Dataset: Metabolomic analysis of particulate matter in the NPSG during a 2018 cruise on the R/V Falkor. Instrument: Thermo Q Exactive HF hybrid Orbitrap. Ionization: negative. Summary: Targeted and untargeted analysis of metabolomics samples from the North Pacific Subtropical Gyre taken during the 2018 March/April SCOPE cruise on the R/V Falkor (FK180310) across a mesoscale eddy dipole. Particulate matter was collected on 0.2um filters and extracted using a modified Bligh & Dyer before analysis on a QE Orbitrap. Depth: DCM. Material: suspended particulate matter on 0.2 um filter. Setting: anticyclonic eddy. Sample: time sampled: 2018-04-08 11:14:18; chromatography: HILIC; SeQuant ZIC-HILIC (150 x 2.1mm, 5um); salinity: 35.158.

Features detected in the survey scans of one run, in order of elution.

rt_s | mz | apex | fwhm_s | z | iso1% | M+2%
1038 | 238.892 | 8.2e4 | 17 | - | - | -
1039 | 61.017 | 2.8e5 | 8 | - | - | -
1042 | 94.963 | 1.4e5 | 80 | - | - | -
1042 | 138.019 | 1.3e5 | 15 | - | - | -
1042 | 112.998 | 1.0e5 | 7 | - | - | -
1043 | 61.009 | 1.6e5 | 29 | - | - | -
1043 | 116.933 | 1.3e5 | 27 | - | - | -
1043 | 259.119 | 1.3e5 | 48 | - | - | -
1043 | 133.059 | 1.2e5 | 10 | - | - | -
1043 | 135.055 | 9.6e4 | 10 | - | - | -
1044 | 162.066 | 3.1e5 | 5 | - | - | -
1044 | 147.067 | 3.0e5 | 7 | - | - | -
1044 | 202.073 | 2.1e5 | 17 | - | - | -
1044 | 116.024 | 1.7e5 | 31 | - | - | -
1044 | 198.078 | 1.7e5 | 10 | - | - | -
1044 | 191.975 | 1.6e5 | 31 | - | - | -
1044 | 149.962 | 1.2e5 | 56 | - | - | -
1046 | 158.007 | 1.1e5 | 23 | - | - | -
1046 | 208.949 | 9.8e4 | 15 | - | - | -
1046 | 166.054 | 9.2e4 | 14 | - | - | -
1047 | 60.870 | 6.0e5 | 22 | - | - | -
1047 | 180.989 | 1.8e5 | 8 | - | - | -
1048 | 112.984 | 6.9e5 | 167 | - | - | -
1048 | 61.005 | 1.4e5 | 7 | - | - | -
1049 | 117.003 | 1.0e5 | 4 | - | - | -
1049 | 137.940 | 1.2e5 | 28 | - | - | -
1049 | 72.008 | 1.2e5 | 8 | - | - | -
1051 | 61.008 | 1.8e5 | 26 | - | - | -
1051 | 80.011 | 1.5e5 | 34 | - | - | -
1052 | 60.957 | 2.5e5 | 8 | - | - | -
1052 | 72.992 | 1.5e5 | 42 | - | - | -
1052 | 140.046 | 9.9e4 | 5 | - | - | -
1053 | 133.059 | 1.3e5 | 25 | - | - | -
1053 | 219.087 | 1.1e5 | 11 | - | - | -
1054 | 60.975 | 1.2e5 | 6 | - | - | -
1058 | 348.870 | 1.2e5 | 12 | - | - | -
1059 | 103.039 | 1.5e5 | 9 | - | - | -
1059 | 120.019 | 1.5e5 | 11 | - | - | -
1059 | 138.019 | 1.3e5 | 15 | - | - | -
1059 | 60.016 | 1.6e5 | 70 | - | - | -
1059 | 108.039 | 1.2e5 | 29 | - | - | -
1059 | 344.979 | 9.6e4 | 11 | - | - | -
1060 | 227.202 | 1.2e5 | 8 | - | - | -
1060 | 185.154 | 9.8e4 | 6 | - | - | -
1060 | 241.923 | 8.7e4 | 6 | - | - | -
1061 | 200.094 | 1.3e5 | 11 | - | - | -
1061 | 127.050 | 1.2e5 | 26 | - | - | -
1062 | 60.980 | 1.8e5 | 10 | - | - | -
1063 | 161.046 | 2.6e5 | 10 | - | - | -
1063 | 160.979 | 1.0e5 | 9 | - | - | -
1064 | 150.066 | 5.7e5 | 16 | - | - | -
1064 | 95.024 | 5.3e5 | 16 | - | - | -
1064 | 107.043 | 4.9e5 | 6 | - | - | -
1064 | 124.051 | 4.1e5 | 11 | - | - | -
1064 | 82.040 | 4.1e5 | 21 | - | - | -
1064 | 108.019 | 3.6e5 | 10 | - | - | -
1064 | 93.008 | 3.4e5 | 8 | - | - | -
1064 | 149.046 | 3.2e5 | 10 | - | - | -
1064 | 111.019 | 2.9e5 | 21 | - | - | -
1064 | 123.019 | 2.9e5 | 12 | - | - | -
1064 | 94.004 | 2.7e5 | 15 | - | - | -
1064 | 137.035 | 2.6e5 | 11 | - | - | -
1064 | 111.055 | 2.5e5 | 24 | - | - | -
1064 | 202.073 | 2.3e5 | 12 | - | - | -
1064 | 135.055 | 2.0e5 | 11 | - | - | -
1064 | 67.029 | 1.8e5 | 18 | - | - | -
1064 | 76.003 | 1.7e5 | 7 | - | - | -
1064 | 100.003 | 1.4e5 | 10 | - | - | -
1064 | 135.030 | 1.4e5 | 14 | - | - | -
1064 | 203.057 | 1.4e5 | 5 | - | - | -
1064 | 137.046 | 1.2e5 | 12 | - | - | -
1064 | 193.073 | 1.1e5 | 16 | - | - | -
1064 | 112.039 | 9.7e4 | 8 | - | - | -
1065 | 163.062 | 6.8e5 | 9 | - | - | -
1065 | 60.870 | 4.8e5 | 16 | - | - | -
1065 | 147.067 | 4.3e5 | 5 | - | - | -
1065 | 138.066 | 3.6e5 | 14 | - | - | -
1065 | 166.061 | 2.1e5 | 12 | - | - | -
1065 | 89.013 | 1.9e5 | 12 | - | - | -
1065 | 113.034 | 1.9e5 | 6 | - | - | -
1065 | 150.030 | 1.9e5 | 12 | - | - | -
1065 | 178.062 | 1.8e5 | 9 | - | - | -
1065 | 210.078 | 1.6e5 | 11 | - | - | -
1065 | 227.332 | 1.5e5 | 9 | - | - | -
1065 | 191.057 | 1.4e5 | 20 | - | - | -
1065 | 110.024 | 1.4e5 | 14 | - | - | -
1065 | 179.057 | 1.3e5 | 11 | - | - | -
1065 | 164.082 | 1.3e5 | 13 | - | - | -
1065 | 156.056 | 1.3e5 | 16 | - | - | -
1065 | 139.050 | 1.3e5 | 16 | - | - | -
1065 | 196.062 | 1.2e5 | 8 | - | - | -
1065 | 199.062 | 1.0e5 | 7 | - | - | -
1066 | 118.040 | 6.6e5 | 6 | - | - | -
1066 | 105.045 | 6.5e5 | 7 | - | - | -
1066 | 171.067 | 6.1e5 | 7 | - | - | -
1066 | 157.051 | 5.8e5 | 7 | - | - | -
1066 | 175.062 | 5.4e5 | 6 | - | - | -
1066 | 133.051 | 5.1e5 | 7 | - | - | -
1066 | 159.067 | 4.9e5 | 16 | - | - | -
1066 | 121.040 | 3.9e5 | 16 | - | - | -
1066 | 90.009 | 3.3e5 | 13 | - | - | -
1066 | 177.077 | 2.9e5 | 8 | - | - | -
1066 | 187.062 | 2.9e5 | 6 | - | - | -
1066 | 146.035 | 2.7e5 | 5 | - | - | -
1066 | 146.071 | 2.5e5 | 6 | - | - | -
1066 | 133.040 | 2.4e5 | 5 | - | - | -
1066 | 198.078 | 2.4e5 | 10 | - | - | -
1066 | 173.082 | 2.0e5 | 18 | - | - | -
1066 | 96.056 | 1.5e5 | 26 | - | - | -
1066 | 165.077 | 1.5e5 | 4 | - | - | -
1066 | 108.056 | 1.3e5 | 15 | - | - | -
1066 | 225.089 | 1.3e5 | 6 | - | - | -
1066 | 174.067 | 1.2e5 | 15 | - | - | -
1066 | 160.062 | 1.2e5 | 14 | - | - | -
1066 | 204.089 | 1.0e5 | 10 | - | - | -
1067 | 130.040 | 5.4e5 | 7 | - | - | -
1067 | 158.046 | 1.2e5 | 11 | - | - | -
1067 | 222.930 | 1.1e5 | 7 | - | - | -
1067 | 103.039 | 1.1e5 | 4 | - | - | -
1067 | 151.050 | 1.1e5 | 15 | - | - | -
1067 | 228.089 | 1.1e5 | 7 | - | - | -
1068 | 97.065 | 9.7e4 | 16 | - | - | -
1068 | 113.023 | 8.7e4 | 19 | - | - | -
1069 | 95.979 | 1.7e5 | 85 | - | - | -
1069 | 84.019 | 1.6e5 | 15 | - | - | -
1069 | 272.925 | 1.3e5 | 25 | - | - | -
1069 | 128.034 | 1.0e5 | 23 | - | - | -
1070 | 107.037 | 1.1e5 | 11 | - | - | -
1070 | 180.958 | 8.2e4 | 5 | - | - | -
1070 | 69.008 | 2.0e5 | 27 | - | - | -
1071 | 256.947 | 1.2e5 | 10 | - | - | -
1071 | 115.003 | 1.1e5 | 23 | - | - | -
1072 | 61.009 | 1.3e5 | 13 | - | - | -
1073 | 71.013 | 1.2e5 | 6 | - | - | -
1073 | 112.998 | 1.2e5 | 21 | - | - | -
1073 | 147.029 | 1.2e5 | 31 | - | - | -
1073 | 166.054 | 1.0e5 | 17 | - | - | -
1073 | 127.014 | 8.7e4 | 11 | - | - | -
1074 | 138.030 | 1.2e5 | 7 | - | - | -
1074 | 138.019 | 1.1e5 | 16 | - | - | -
1075 | 348.870 | 1.3e5 | 18 | - | - | -
1077 | 331.000 | 1.8e5 | 75 | - | - | -
1077 | 259.119 | 1.2e5 | 16 | - | - | -
1078 | 190.974 | 3.5e5 | 197 | - | - | -
1078 | 83.993 | 8.4e4 | 30 | - | - | -
1079 | 93.033 | 3.9e5 | 155 | - | - | -
1079 | 61.036 | 2.4e5 | 12 | - | - | -
1079 | 87.019 | 1.2e5 | 7 | - | - | -
1079 | 84.990 | 1.1e5 | 10 | - | - | -
1080 | 227.326 | 1.9e5 | 27 | - | - | -
1080 | 149.962 | 1.3e5 | 19 | - | - | -
1081 | 134.960 | 1.4e5 | 12 | - | - | -
1081 | 187.097 | 1.1e5 | 8 | - | - | -
1082 | 150.030 | 1.5e5 | 11 | - | - | -
1082 | 110.024 | 1.0e5 | 5 | - | - | -
1083 | 192.972 | 1.7e5 | 20 | - | - | -
1084 | 103.039 | 1.0e5 | 15 | - | - | -
1085 | 115.075 | 4.2e5 | 45 | - | - | -
1085 | 64.000 | 1.2e5 | 9 | - | - | -
1087 | 61.027 | 2.8e5 | 21 | - | - | -
1088 | 150.959 | 1.3e5 | 21 | - | - | -
1089 | 178.061 | 1.3e5 | 20 | - | - | -
1090 | 107.043 | 6.5e5 | 4 | - | - | -
1090 | 175.062 | 6.3e5 | 4 | - | - | -
1090 | 90.009 | 6.3e5 | 5 | - | - | -
1090 | 95.024 | 5.2e5 | 11 | - | - | -
1090 | 93.008 | 4.9e5 | 6 | - | - | -
1090 | 189.078 | 4.6e5 | 9 | - | - | -
1090 | 187.062 | 4.0e5 | 4 | - | - | -
1090 | 186.078 | 3.8e5 | 13 | - | - | -
1090 | 108.019 | 3.7e5 | 10 | - | - | -
1090 | 97.040 | 3.5e5 | 9 | - | - | -
1090 | 137.035 | 3.5e5 | 4 | - | - | -
1090 | 160.051 | 3.1e5 | 7 | - | - | -
1090 | 149.046 | 3.0e5 | 16 | - | - | -
1090 | 150.030 | 2.4e5 | 7 | - | - | -
1090 | 94.004 | 2.2e5 | 9 | - | - | -
1090 | 61.009 | 2.0e5 | 21 | - | - | -
1090 | 191.056 | 1.9e5 | 25 | - | - | -
1090 | 135.030 | 1.8e5 | 15 | - | - | -
1090 | 134.071 | 1.8e5 | 15 | - | - | -
1090 | 110.043 | 1.8e5 | 16 | - | - | -
1090 | 67.029 | 1.7e5 | 6 | - | - | -
1090 | 184.062 | 1.6e5 | 15 | - | - | -
1090 | 139.050 | 1.6e5 | 17 | - | - | -
1090 | 210.078 | 1.3e5 | 14 | - | - | -
1090 | 164.082 | 9.7e4 | 7 | - | - | -
1091 | 174.067 | 1.6e5 | 20 | - | - | -
1091 | 185.154 | 1.1e5 | 16 | - | - | -
1091 | 83.049 | 9.7e4 | 6 | - | - | -
1092 | 61.017 | 4.7e5 | 37 | - | - | -
1092 | 133.059 | 1.7e5 | 7 | - | - | -
1092 | 98.035 | 1.4e5 | 14 | - | - | -
1092 | 180.957 | 1.4e5 | 9 | - | - | -
1092 | 97.065 | 1.2e5 | 10 | - | - | -
1093 | 127.050 | 1.3e5 | 10 | - | - | -
1093 | 95.979 | 1.1e5 | 15 | - | - | -
1093 | 116.933 | 1.1e5 | 31 | - | - | -
1094 | 66.009 | 5.9e5 | 17 | - | - | -
1094 | 84.019 | 1.7e5 | 15 | - | - | -
